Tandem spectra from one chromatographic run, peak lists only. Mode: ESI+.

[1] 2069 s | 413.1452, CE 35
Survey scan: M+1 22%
395.1065   60; 367.0746   7; 237.0592   76; 181.0901   100

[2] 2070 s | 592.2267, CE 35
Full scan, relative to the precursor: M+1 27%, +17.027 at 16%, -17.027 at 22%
575.3694   69; 574.3406   52; 573.3118   100; 555.4351   27; 529.3342   21; 511.7620   22; 473.1533   15; 431.3497   25; 430.3920   19; 429.3547   62; 411.2462   21; 408.8109   17; 381.2453   63; 369.1747   62

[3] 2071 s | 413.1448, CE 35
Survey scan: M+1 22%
395.2180   54; 367.1214   8; 237.0547   77; 181.0749   100

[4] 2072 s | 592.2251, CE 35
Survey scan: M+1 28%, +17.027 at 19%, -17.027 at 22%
575.3347   84; 574.2324   80; 573.3557   100; 557.3754   29; 555.3979   19; 547.3574   20; 459.4336   33; 430.4254   29; 429.4941   61; 423.2097   18; 411.2706   43; 409.1458   65; 381.2007   49; 369.1919   55

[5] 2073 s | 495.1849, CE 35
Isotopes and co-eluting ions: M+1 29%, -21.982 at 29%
423.1100   30; 375.2181   10; 369.2830   4; 334.1330   6; 333.1491   100; 315.1233   6; 275.1374   59; 261.0888   50; 257.0973   11

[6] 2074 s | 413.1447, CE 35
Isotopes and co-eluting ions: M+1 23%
395.1030   28; 377.1335   3; 367.1751   9; 237.0541   77; 181.0482   100

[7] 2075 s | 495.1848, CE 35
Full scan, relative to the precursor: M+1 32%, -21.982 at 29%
423.1522   32; 375.2751   11; 334.1863   10; 333.1636   100; 315.2179   6; 275.1324   59; 261.1515   51; 257.1630   13

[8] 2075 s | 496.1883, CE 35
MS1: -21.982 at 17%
424.2236   38; 423.2076   9; 376.2366   12; 375.2823   5; 335.2020   7; 334.1721   100; 333.1652   47; 316.1661   5; 276.1701   42; 275.1122   44; 262.0750   35; 261.0920   38; 258.1552   7; 257.0802   9

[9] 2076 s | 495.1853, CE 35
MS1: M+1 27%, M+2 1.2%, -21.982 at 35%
424.1839   4; 423.1369   29; 405.0930   3; 375.2183   10; 334.1761   8; 333.1387   100; 315.1757   4; 275.1502   59; 261.1031   50; 257.0892   12

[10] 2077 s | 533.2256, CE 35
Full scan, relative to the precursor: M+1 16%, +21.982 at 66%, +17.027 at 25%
515.2920   4; 489.3715   7; 401.0097   12; 371.1232   7; 366.1565   7; 365.1259   100; 239.1774   86; 221.2152   10

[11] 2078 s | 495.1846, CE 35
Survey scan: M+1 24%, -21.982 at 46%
423.1599   32; 405.1902   3; 375.2345   12; 334.2607   5; 333.1638   100; 315.1176   4; 275.1347   68; 261.0840   48; 257.2023   13

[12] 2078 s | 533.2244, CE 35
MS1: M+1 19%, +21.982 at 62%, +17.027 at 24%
401.0365   15; 371.1193   5; 365.1830   48; 239.1051   100; 221.2108   15

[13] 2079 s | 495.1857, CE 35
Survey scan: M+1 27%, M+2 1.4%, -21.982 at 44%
423.1260   33; 375.1501   11; 334.2225   5; 333.1647   100; 315.1841   4; 275.1262   64; 262.2114   3; 261.0902   54; 257.1636   11

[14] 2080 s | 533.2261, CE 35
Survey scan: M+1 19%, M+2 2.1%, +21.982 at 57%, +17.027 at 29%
515.1716   8; 501.2295   3; 414.1172   4; 401.4138   4; 400.7656   6; 391.0940   7; 371.2006   13; 365.1268   44; 347.2513   4; 239.1805   100; 221.1370   17

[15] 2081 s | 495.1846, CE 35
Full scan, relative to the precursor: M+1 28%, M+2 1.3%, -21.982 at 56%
423.1276   37; 375.1462   11; 334.1182   5; 333.1537   100; 315.2352   5; 275.1215   56; 261.0418   48; 257.1274   12

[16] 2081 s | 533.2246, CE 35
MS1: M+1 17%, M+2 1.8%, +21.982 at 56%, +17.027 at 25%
515.3904   4; 401.0765   14; 391.1661   10; 371.1353   11; 365.2032   32; 347.2280   11; 239.0901   100; 221.1429   16

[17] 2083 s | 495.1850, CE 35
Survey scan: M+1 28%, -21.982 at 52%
423.1161   30; 375.2249   10; 334.1671   5; 333.1567   100; 315.1947   4; 275.1263   58; 261.0518   49; 257.2142   13

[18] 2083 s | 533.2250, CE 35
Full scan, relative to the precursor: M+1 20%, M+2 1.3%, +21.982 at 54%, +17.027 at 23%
515.2527   9; 497.3100   4; 489.2630   3; 452.0805   4; 400.9586   16; 391.1842   19; 371.3058   15; 367.2190   4; 365.1895   32; 347.1567   31; 279.2401   3; 239.2093   100; 221.1377   20

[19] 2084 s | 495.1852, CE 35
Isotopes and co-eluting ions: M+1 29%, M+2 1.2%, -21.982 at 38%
423.1942   31; 375.1856   8; 334.2308   7; 333.1309   100; 315.2104   4; 275.1423   63; 261.1465   50; 257.1527   13

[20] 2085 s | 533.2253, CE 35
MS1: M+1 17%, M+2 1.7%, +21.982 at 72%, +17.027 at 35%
515.2468   13; 489.2216   4; 471.4642   4; 401.1118   17; 396.2152   5; 391.1786   9; 371.2055   9; 367.1396   4; 366.0972   4; 365.1698   17; 347.1509   12; 335.2693   5; 239.1307   100; 221.1362   18

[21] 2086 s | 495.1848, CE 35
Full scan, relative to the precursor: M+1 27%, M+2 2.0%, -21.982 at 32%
449.1994   3; 423.1561   38; 409.1502   3; 375.2276   10; 334.2770   5; 333.1511   100; 315.1424   5; 275.1493   62; 261.0731   49; 257.1281   12

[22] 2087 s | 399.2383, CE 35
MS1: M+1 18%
219.1530   100; 201.1786   4

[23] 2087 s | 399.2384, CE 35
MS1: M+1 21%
219.1536   100; 201.1434   3

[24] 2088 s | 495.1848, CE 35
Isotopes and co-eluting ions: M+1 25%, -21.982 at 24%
424.1989   3; 423.1354   47; 409.0895   4; 375.2114   12; 334.2651   7; 333.1587   100; 315.1883   5; 275.1002   71; 261.0739   51; 257.1797   10

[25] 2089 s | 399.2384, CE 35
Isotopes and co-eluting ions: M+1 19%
219.1807   100; 201.2173   4; 135.1714   4

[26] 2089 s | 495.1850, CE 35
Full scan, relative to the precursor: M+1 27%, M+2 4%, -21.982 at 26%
424.2527   4; 423.1395   55; 375.1161   9; 334.2701   6; 333.1683   100; 315.2246   5; 275.1124   75; 261.0540   42; 257.1648   9

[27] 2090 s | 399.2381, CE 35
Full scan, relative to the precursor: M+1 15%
219.1825   100; 201.1483   4; 135.1101   5

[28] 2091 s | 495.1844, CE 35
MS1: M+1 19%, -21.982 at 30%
424.2692   5; 423.1517   61; 375.1828   10; 347.2543   4; 334.2490   6; 333.1617   100; 275.0891   73; 261.0505   38; 257.0635   7

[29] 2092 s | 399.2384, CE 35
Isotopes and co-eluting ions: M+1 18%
219.1663   100; 201.2391   4

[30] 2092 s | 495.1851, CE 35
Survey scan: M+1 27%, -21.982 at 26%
424.2755   4; 423.1227   63; 375.1655   7; 347.1728   5; 334.1125   7; 333.1490   100; 276.1975   3; 275.1427   72; 261.0706   36; 257.0778   7

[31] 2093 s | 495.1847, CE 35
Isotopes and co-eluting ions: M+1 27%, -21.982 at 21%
424.1975   5; 423.1349   65; 375.1292   7; 347.2218   7; 334.1353   7; 333.1609   100; 276.2443   3; 275.2196   82; 262.1767   4; 261.1394   38; 257.2247   6

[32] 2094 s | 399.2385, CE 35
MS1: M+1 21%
381.2184   4; 237.1957   3; 219.1783   100; 201.1457   3; 135.1411   4

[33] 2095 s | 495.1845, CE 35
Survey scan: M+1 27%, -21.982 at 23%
424.1953   5; 423.1023   60; 375.2273   6; 369.2386   6; 347.2085   12; 334.1628   7; 333.1143   100; 275.1277   79; 261.1065   31; 257.0990   6

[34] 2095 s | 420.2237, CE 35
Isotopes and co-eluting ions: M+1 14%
410.8641   7; 402.2591   10; 396.0879   18; 393.0317   6; 392.2906   6; 388.3864   5; 376.3951   8; 375.2595   6; 354.1708   7; 311.0550   5; 288.3123   30; 286.9739   9; 271.0621   7; 195.1481   100

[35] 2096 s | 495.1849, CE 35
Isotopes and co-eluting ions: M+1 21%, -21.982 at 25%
449.2789   4; 424.2914   6; 423.1669   72; 375.1500   7; 369.2752   11; 367.1599   4; 347.3024   19; 334.2538   6; 333.1503   100; 276.2191   4; 275.1331   87; 261.0781   37; 257.1094   5

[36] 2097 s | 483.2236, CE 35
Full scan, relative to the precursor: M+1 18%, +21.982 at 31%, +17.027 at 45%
465.1423   100; 447.1805   21; 439.2938   17; 428.9850   12; 425.2509   83; 421.2724   11; 317.1992   36; 311.0818   11; 301.1953   10; 277.2138   53; 263.0890   10; 259.1597   15; 245.2039   22; 221.1784   10

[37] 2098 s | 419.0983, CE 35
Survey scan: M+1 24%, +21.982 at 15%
287.0924   100

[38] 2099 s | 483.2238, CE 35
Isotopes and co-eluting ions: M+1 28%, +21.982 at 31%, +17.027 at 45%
465.1187   100; 447.1487   20; 439.1970   16; 429.1263   10; 425.1950   46; 421.1682   9; 369.2714   9; 321.3092   7; 317.1077   13; 311.0501   7; 301.2164   11; 277.1148   75; 259.1306   20; 245.1660   10

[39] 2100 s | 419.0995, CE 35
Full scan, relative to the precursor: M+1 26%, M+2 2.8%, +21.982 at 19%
287.1119   100

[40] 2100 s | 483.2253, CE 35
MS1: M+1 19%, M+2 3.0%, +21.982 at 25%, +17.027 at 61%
465.1121   100; 447.1846   21; 439.2398   14; 428.9565   5; 425.1581   15; 421.1770   13; 403.2437   6; 369.1878   6; 343.1191   5; 317.1283   8; 301.2017   17; 277.1139   77; 259.1371   23; 245.1279   8

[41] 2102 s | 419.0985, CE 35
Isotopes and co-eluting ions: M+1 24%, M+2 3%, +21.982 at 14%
287.1020   100

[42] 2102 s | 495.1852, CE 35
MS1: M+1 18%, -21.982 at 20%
424.0710   5; 423.1292   47; 375.1312   6; 334.2684   5; 333.1531   100; 276.1932   4; 275.1051   83; 261.0569   41; 257.1841   7

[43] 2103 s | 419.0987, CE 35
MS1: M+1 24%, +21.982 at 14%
287.0944   100

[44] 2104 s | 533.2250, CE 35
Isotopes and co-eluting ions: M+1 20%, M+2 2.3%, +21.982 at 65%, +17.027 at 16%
516.2822   9; 515.2463   99; 489.2277   45; 485.5056   8; 473.3110   21; 471.3844   50; 400.9478   16; 395.2569   13; 371.3239   27; 369.2792   10; 365.0323   11; 351.1440   26; 239.1682   100; 183.2115   8

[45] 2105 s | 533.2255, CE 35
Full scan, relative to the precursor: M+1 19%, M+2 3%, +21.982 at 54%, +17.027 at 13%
515.3264   39; 489.2620   7; 487.0222   3; 473.3564   19; 471.3079   41; 401.0051   14; 391.2063   4; 371.1935   11; 365.2385   5; 351.1060   11; 239.1272   100; 183.1040   6

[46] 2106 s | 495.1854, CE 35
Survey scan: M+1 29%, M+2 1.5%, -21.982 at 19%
424.2828   3; 423.1483   55; 375.2574   7; 334.1340   8; 333.1574   98; 315.1553   3; 276.2591   5; 275.1358   100; 261.0829   46; 257.1685   8

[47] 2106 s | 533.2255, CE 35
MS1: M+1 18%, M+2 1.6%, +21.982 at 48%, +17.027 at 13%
516.3199   5; 515.2375   41; 473.3815   17; 472.6890   10; 471.4516   52; 469.2589   8; 401.0938   12; 371.2695   6; 365.0973   16; 353.2940   6; 351.2385   10; 239.1302   100; 221.1361   5; 183.1478   8

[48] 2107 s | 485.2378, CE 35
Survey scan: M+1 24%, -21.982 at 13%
468.4273   10; 467.2941   34; 441.3478   6; 427.2917   10; 426.2569   5; 400.3637   17; 399.2184   100; 352.1833   4; 351.1714   53; 319.2526   6; 317.2632   5; 301.1593   47; 199.1644   4; 157.1905   49

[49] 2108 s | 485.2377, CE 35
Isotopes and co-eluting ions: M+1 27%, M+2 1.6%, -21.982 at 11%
476.0975   4; 468.3724   17; 467.2331   56; 427.3695   11; 400.2440   12; 399.2693   100; 352.2135   5; 351.1807   55; 319.1140   18; 317.2674   15; 309.1630   5; 302.3029   4; 301.2425   53; 157.1281   55

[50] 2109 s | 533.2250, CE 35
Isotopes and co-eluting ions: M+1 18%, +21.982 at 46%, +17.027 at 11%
516.3315   8; 515.2413   100; 489.3362   10; 487.2426   10; 473.1316   26; 471.2043   61; 469.0681   6; 431.1883   6; 401.2156   22; 371.2240   17; 366.2222   7; 365.2285   77; 351.2424   13; 239.1599   84

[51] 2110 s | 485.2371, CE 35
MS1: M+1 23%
468.3275   8; 467.2574   51; 439.1392   5; 427.2323   16; 400.2355   16; 399.2494   100; 352.2402   10; 351.2574   54; 319.2292   13; 317.0641   9; 301.1517   72; 259.0479   5; 199.1875   6; 157.1412   57

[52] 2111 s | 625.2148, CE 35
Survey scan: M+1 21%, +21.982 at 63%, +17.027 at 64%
607.3372   100; 606.6883   20; 595.2755   42; 589.2962   12; 563.3902   8; 509.1693   15; 473.2667   29; 429.1029   11; 428.2502   35; 413.1663   33; 412.4246   9; 395.3845   12; 385.2041   8; 381.3016   8

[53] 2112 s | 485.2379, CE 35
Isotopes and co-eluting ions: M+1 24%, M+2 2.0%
468.3062   7; 467.1831   77; 439.2758   12; 427.4393   21; 400.2668   12; 399.1837   100; 369.1866   8; 351.1931   52; 323.2055   7; 319.1931   9; 317.1290   15; 301.2105   60; 199.0853   7; 157.1270   45

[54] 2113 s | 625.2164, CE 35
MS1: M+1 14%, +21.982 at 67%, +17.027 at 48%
607.2835   100; 606.3170   16; 595.2620   71; 589.3398   12; 577.2372   15; 539.2272   14; 509.1124   18; 473.2851   35; 429.1403   24; 428.2766   65; 427.4492   11; 413.3472   41; 412.2261   16; 381.2451   13

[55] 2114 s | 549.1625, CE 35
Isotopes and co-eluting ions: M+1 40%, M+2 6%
531.1404   43; 513.0934   6; 397.2363   10; 379.1216   89; 361.1431   7; 343.1377   6; 325.1356   8; 301.2308   11; 277.1375   100; 259.1281   9; 235.1948   4

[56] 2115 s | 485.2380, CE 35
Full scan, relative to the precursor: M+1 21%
467.2097   100; 441.0791   17; 427.2757   19; 400.0824   13; 399.1706   78; 386.2904   10; 369.2582   18; 351.2377   55; 333.1534   11; 323.2470   26; 319.1792   14; 317.0794   22; 301.2690   36; 157.1286   41

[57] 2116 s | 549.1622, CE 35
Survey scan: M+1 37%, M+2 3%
531.1495   41; 513.1354   6; 397.2761   10; 379.1535   92; 361.2568   7; 343.2340   7; 325.1606   8; 301.1558   12; 277.1399   100; 259.1509   10; 235.1257   4

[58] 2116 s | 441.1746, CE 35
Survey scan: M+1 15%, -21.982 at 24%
397.2243   100; 355.1954   9

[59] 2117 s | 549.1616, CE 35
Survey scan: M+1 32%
531.1373   42; 513.2153   5; 397.2661   10; 379.1647   93; 361.1660   7; 343.1546   6; 325.1395   7; 301.1966   12; 277.1522   100; 259.2058   10; 235.1870   4

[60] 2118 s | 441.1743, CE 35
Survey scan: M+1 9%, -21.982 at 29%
397.2053   100; 355.2198   9

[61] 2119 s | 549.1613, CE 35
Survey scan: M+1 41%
531.1764   40; 513.1476   6; 397.2050   10; 379.1940   92; 361.1256   8; 343.1912   6; 325.1310   7; 301.2129   11; 277.1303   100; 259.2034   10; 235.1894   3

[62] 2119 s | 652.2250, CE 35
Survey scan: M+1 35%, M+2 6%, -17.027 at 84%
635.3237   26; 634.2973   56; 633.5201   17; 625.4218   9; 620.4519   100; 619.8238   33; 616.7530   8; 510.3828   10; 490.2680   22; 489.1870   18; 482.4495   18; 471.2675   11; 440.2433   10; 331.0596   9

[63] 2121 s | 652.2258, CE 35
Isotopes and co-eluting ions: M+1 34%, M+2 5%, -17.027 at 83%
635.0163   18; 634.1085   88; 620.1617   100; 617.1678   9; 590.3596   9; 572.3439   9; 502.7868   12; 491.3724   9; 490.2035   17; 489.2682   21; 440.0785   9; 351.1917   10; 324.9501   13; 321.0238   11

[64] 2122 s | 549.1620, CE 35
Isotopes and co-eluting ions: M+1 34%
531.1564   44; 513.2100   5; 397.1597   10; 379.1582   91; 361.1623   8; 343.2147   6; 325.1715   8; 301.1615   13; 277.1567   100; 259.1327   11; 235.1736   4

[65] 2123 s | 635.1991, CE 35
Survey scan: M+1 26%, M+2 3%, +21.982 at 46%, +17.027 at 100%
617.2013   100; 605.2917   96; 604.2560   36; 603.3397   27; 598.9822   22; 591.2491   35; 483.3090   20; 473.1940   32; 465.3748   26; 452.3899   22; 425.2374   53; 397.2458   28; 369.3415   22; 277.0999   48

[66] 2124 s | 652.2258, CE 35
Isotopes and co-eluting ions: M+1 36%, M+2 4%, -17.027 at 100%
635.1719   42; 634.2548   100; 620.3537   52; 577.3230   29; 499.1877   23; 490.4056   31; 489.4417   24; 483.2820   18; 471.7898   19; 465.0365   35; 440.1985   25; 351.1263   38; 325.0164   22; 321.1682   24

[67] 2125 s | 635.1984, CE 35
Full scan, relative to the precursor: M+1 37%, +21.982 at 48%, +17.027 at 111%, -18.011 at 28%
617.3038   100; 605.3710   25; 603.2886   31; 591.3663   63; 474.2936   25; 473.3220   48; 455.2609   24; 429.4037   25; 415.3539   44; 397.3050   56; 369.0237   43; 302.9725   26; 277.1177   86; 221.0619   31

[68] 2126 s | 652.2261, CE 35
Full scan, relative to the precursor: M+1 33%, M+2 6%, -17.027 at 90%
635.3187   19; 634.3234   100; 633.4307   26; 620.3498   39; 616.7527   21; 577.2127   17; 490.2576   35; 489.2483   15; 484.2421   35; 483.2648   42; 482.5286   45; 464.9607   35; 351.3027   17; 325.0815   27

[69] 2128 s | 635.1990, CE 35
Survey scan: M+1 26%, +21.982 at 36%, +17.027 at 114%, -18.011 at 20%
617.3406   47; 591.4568   42; 531.2955   100; 529.0747   11; 483.2153   13; 474.2433   11; 473.2640   24; 471.2857   15; 465.1227   13; 415.2322   15; 397.2256   26; 369.2974   11; 277.1361   54; 221.0896   25

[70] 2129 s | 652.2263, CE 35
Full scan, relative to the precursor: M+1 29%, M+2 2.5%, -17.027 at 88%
635.1906   35; 634.0613   100; 625.2399   12; 620.2959   36; 616.3332   16; 590.4017   19; 559.2628   12; 491.4423   11; 490.3658   30; 489.2832   26; 484.2953   46; 483.2315   43; 482.4846   21; 465.0119   25

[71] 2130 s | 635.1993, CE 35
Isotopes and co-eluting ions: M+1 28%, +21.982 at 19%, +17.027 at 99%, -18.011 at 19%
617.1619   39; 603.2855   10; 591.3142   36; 532.2537   14; 531.2438   100; 529.1782   15; 474.3201   15; 473.3809   15; 471.2625   20; 465.2339   10; 415.4113   11; 397.1709   19; 277.1696   21; 221.1689   17

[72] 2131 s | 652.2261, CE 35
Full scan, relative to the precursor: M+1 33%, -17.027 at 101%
635.2856   23; 634.1855   100; 620.3658   34; 608.2629   14; 577.3362   20; 525.8976   16; 490.4092   24; 489.3754   13; 487.2191   11; 484.2114   38; 483.5086   21; 482.7932   16; 464.7667   11; 320.8954   11

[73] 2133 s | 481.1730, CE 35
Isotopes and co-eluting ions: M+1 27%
463.1513   100; 445.2060   21; 437.3324   4; 427.1070   21; 409.1901   4; 369.1565   13; 351.1872   9; 319.0751   26; 317.1227   9; 311.1289   4; 301.1791   15; 291.1827   8; 273.1957   4

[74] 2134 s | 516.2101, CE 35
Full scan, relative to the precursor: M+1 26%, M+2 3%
498.1110   63; 481.0409   100; 480.4406   27; 463.0985   54; 454.3487   25; 444.7874   25; 427.1378   39; 402.0798   14; 385.3714   17; 384.2877   27; 354.1567   24; 353.0905   13; 347.2225   13; 319.0151   21

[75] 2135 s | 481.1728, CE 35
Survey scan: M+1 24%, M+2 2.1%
463.1298   100; 445.0649   24; 427.0899   20; 369.1845   6; 351.2692   5; 319.1502   30; 317.1741   8; 301.1733   16; 291.0865   9; 273.2227   4

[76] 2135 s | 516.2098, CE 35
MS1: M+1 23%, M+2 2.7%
498.3522   72; 480.9211   100; 472.0594   14; 463.0936   71; 454.2889   16; 450.6506   21; 426.9781   20; 388.3632   14; 385.1477   14; 384.2491   28; 354.3673   52; 319.2954   19; 311.0760   37; 228.2355   27

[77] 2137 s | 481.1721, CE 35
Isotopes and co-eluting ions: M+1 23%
463.1452   100; 445.0936   25; 427.1506   21; 409.1793   3; 369.2630   4; 319.0489   29; 317.1284   5; 301.1138   18; 291.2098   8; 273.1343   4

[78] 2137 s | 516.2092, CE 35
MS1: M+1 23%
498.1948   47; 481.0891   90; 480.4199   18; 470.2921   25; 463.0659   70; 444.8455   69; 427.1667   100; 388.1955   21; 385.2672   41; 384.2623   15; 336.3314   22; 335.1904   29; 319.1548   16; 311.1020   21

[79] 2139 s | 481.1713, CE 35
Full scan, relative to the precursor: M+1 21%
463.1407   100; 445.1759   22; 437.1964   4; 427.1042   17; 409.0361   3; 369.2367   6; 351.1887   4; 335.1967   3; 319.0316   24; 317.0656   9; 301.1389   17; 291.1696   7; 273.2427   4

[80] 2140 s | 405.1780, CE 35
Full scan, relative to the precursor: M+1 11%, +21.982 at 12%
361.1833   100; 273.1181   3

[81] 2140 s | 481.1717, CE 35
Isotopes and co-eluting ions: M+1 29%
463.1801   100; 445.1637   26; 439.9613   8; 437.1805   8; 435.2711   15; 427.2033   14; 419.2083   7; 369.2271   12; 349.2186   6; 335.2289   11; 319.2256   23; 317.1792   23; 301.1919   14; 291.0732   8

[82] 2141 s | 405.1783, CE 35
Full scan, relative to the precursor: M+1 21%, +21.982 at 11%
361.2209   100; 273.1994   3

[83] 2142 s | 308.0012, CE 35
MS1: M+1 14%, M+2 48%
280.0047   100; 265.9515   41; 245.0323   13; 244.0463   92; 238.0407   3; 209.1652   9; 208.0720   8; 202.0767   29; 175.1012   8

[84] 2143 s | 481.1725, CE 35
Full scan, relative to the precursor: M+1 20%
463.1439   100; 445.2190   33; 440.0045   21; 437.2435   32; 435.1271   73; 375.0387   18; 369.1907   22; 367.1941   21; 349.3048   37; 335.1444   81; 333.1379   20; 329.0614   31; 319.1380   32; 317.0681   58

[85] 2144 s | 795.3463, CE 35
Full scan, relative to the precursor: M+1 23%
763.1959   100; 672.2136   20; 640.2016   12; 633.1272   6; 601.1729   20

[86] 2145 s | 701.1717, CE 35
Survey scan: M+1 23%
549.1561   56; 531.1679   21; 513.2575   5; 467.0504   11; 429.1436   100; 379.1481   12; 361.1249   6; 343.2423   4; 325.2089   5; 301.2574   12; 277.1514   34; 259.2152   8

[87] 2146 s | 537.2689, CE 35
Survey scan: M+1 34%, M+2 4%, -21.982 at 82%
370.1901   3; 369.1780   100

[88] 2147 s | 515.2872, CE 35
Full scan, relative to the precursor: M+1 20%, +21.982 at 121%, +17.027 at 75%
497.2643   17; 444.3319   10; 431.3126   13; 395.3311   4; 387.2678   7; 383.1902   21; 353.1954   100; 347.2036   20; 335.2617   5; 333.2270   7; 269.2723   5

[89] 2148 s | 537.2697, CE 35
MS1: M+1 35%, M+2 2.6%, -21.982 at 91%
369.1618   100

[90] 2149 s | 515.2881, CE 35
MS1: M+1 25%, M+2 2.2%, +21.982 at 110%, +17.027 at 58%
497.2545   18; 479.0055   7; 471.4277   5; 455.4102   4; 454.7076   4; 444.2230   9; 431.2305   11; 383.2423   21; 353.3030   100; 347.1664   7; 335.2880   6

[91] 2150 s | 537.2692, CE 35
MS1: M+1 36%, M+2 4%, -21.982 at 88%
369.1533   100

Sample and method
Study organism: Eucalyptus camaldulensis
Instrument: LTQ-FT (Thermo Fisher Scientific)
Sample: organism: Eucalyptus camaldulensis; isolate: KDRI2022_SE32_EC0001; tissue: leaf
Project: Eucalyptus camaldulensis leaf metabolite analysis
Accession: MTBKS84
